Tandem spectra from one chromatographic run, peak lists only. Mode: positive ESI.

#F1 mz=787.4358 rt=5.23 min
strong (>30%): 133.0867 787.4301
medium (5-30%): 177.1152 243.1263 261.1338 375.1984 525.2889 784.4283 784.9375 785.4286

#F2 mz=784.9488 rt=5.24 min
strong (>30%): 111.0449 113.0616 120.0798 133.0863 137.0604 155.0710 177.1140 215.1373 331.1697 525.2858

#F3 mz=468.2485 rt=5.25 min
strong (>30%): 168.1023 180.0995 194.1040 297.1577 325.1548 343.1654 344.1672 345.1851 468.2473
medium (5-30%): 326.1561

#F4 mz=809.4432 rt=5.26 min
strong (>30%): 133.0834 569.3181 806.9479 809.4421
medium (5-30%): 156.0729 178.1156 305.1534 437.2354 481.2531 806.4562

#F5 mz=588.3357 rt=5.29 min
strong (>30%): 120.0809 129.1031 173.1279 343.1646
medium (5-30%): 199.1056 201.1270 217.1321 227.1037 344.1749 390.2122

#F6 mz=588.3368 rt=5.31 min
strong (>30%): 120.0810 129.1022 173.1284 217.1326 343.1638 344.1707
medium (5-30%): 227.1036 245.1282 279.1681 469.2606

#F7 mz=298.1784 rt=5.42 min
strong (>30%): 126.0922 152.0704 166.0862 178.0862 211.1227 212.1299 213.1373 225.1374 271.1444 285.1592

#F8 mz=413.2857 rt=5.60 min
strong (>30%): 413.2882
medium (5-30%): 120.0807 155.1122 174.0932 186.0846 231.1118 233.1639 261.1586 327.1642 351.1601

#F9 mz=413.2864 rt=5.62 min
strong (>30%): 413.2859
medium (5-30%): 120.0820 136.0770 303.1756 313.2029 388.2758 411.2743
weak (<5%): 150.0873 186.0845 187.1082

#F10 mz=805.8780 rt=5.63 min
strong (>30%): 229.1552
medium (5-30%): 120.0806 157.0961 168.0983 183.1487 185.0874 316.1839 317.1408 413.2858 481.1885

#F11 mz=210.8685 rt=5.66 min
strong (>30%): 108.0814 136.1122 166.1582 198.8653
medium (5-30%): 110.0996 122.0961 123.1060 164.1415 178.1585 208.2043

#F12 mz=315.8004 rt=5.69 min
strong (>30%): 297.7883 298.2890 306.7946
medium (5-30%): 178.1600 263.2598 263.7601 289.2759 298.7885 307.2953 315.8002

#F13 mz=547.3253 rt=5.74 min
strong (>30%): 272.1498 297.1584 298.1653 299.1710 422.2432 547.3260
medium (5-30%): 180.0987 273.1521 420.2047 423.2489

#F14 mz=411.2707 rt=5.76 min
strong (>30%): 411.2687
medium (5-30%): 351.2504
weak (<5%): 133.0678 153.0942 194.1109 195.0619 253.1410 255.1268 352.2527 409.2535

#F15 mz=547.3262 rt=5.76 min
strong (>30%): 272.1493 297.1572 298.1662 299.1713 422.2429 423.2491
medium (5-30%): 110.0696 159.0883 545.3091 547.3283

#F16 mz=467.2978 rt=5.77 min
strong (>30%): 133.1005 180.0991 345.1431 345.1952 413.2650
medium (5-30%): 161.0949 183.1208 281.1902 339.1941 417.2558

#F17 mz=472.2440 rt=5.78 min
strong (>30%): 180.0988 287.1385 347.1591 412.2212 472.2392
medium (5-30%): 288.1453 302.1379 330.1363 345.1461 348.1700

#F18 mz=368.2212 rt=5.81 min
strong (>30%): 368.2215
medium (5-30%): 191.1102 194.0938 223.0902 225.0941 238.1229 239.1264 281.0867 306.1845 307.1883

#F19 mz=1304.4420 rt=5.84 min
strong (>30%): 195.1110 438.2327 535.2854 632.3384 729.3916 730.3909
medium (5-30%): 341.1862 536.2859 850.4421 851.4589

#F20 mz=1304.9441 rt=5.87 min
strong (>30%): 226.1168 302.1480 438.2365 535.2871 632.3390 729.3937 730.3951 850.4391 1024.5149
medium (5-30%): 851.4471

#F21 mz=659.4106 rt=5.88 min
strong (>30%): 143.1170 171.1141 263.1377 284.1967
medium (5-30%): 239.1750 264.1383 285.1969 377.2509 397.2774 478.1132

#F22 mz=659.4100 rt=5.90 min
strong (>30%): 171.1127 263.1381 284.1962
medium (5-30%): 143.1171 264.1424 273.1710 275.1655 285.2021 286.1921 659.4091

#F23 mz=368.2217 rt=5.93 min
strong (>30%): 368.2222
medium (5-30%): 118.0636 162.0908 194.0942 224.1052 238.1242 239.1326 306.1870 325.1926
weak (<5%): 206.0768

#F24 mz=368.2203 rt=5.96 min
strong (>30%): 368.2206
medium (5-30%): 168.0788 186.9857 194.0922 215.0612 238.1202 239.1259 278.1924 301.1528 309.1297

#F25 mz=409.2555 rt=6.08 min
strong (>30%): 170.0600 180.0369 206.0380 208.0332 208.0594 220.0537 238.0602 334.0839 336.0797 409.2556

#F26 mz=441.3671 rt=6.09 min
strong (>30%): 301.1528 306.2784 307.2784
medium (5-30%): 136.0730 239.1181 252.2328 323.3025 337.0737 343.1527 355.0798

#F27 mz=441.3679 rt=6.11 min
strong (>30%): 306.2801 307.2826 441.3708
medium (5-30%): 130.0668 168.1056 301.1521 316.0778 323.3048 324.2993 355.0847

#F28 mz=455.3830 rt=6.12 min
strong (>30%): 320.2939 337.3188
medium (5-30%): 135.1179 147.0429 151.1470 156.0772 168.1002 321.2960 338.3234 453.2866

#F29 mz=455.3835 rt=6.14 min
strong (>30%): 320.2947 337.3207
medium (5-30%): 110.0757 131.0864 145.1007 156.0815 321.2992 338.3234 453.2765 455.3820

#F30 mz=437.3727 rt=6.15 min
strong (>30%): 144.0442
medium (5-30%): 110.0764 130.0649 140.0748 145.0505 170.0919 181.1071 255.1512 291.1589 298.1718

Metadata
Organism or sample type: Homo sapiens
Acquired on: maXis
Study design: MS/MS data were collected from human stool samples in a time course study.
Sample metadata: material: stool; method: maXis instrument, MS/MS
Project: Human Stool Study from Human Stool
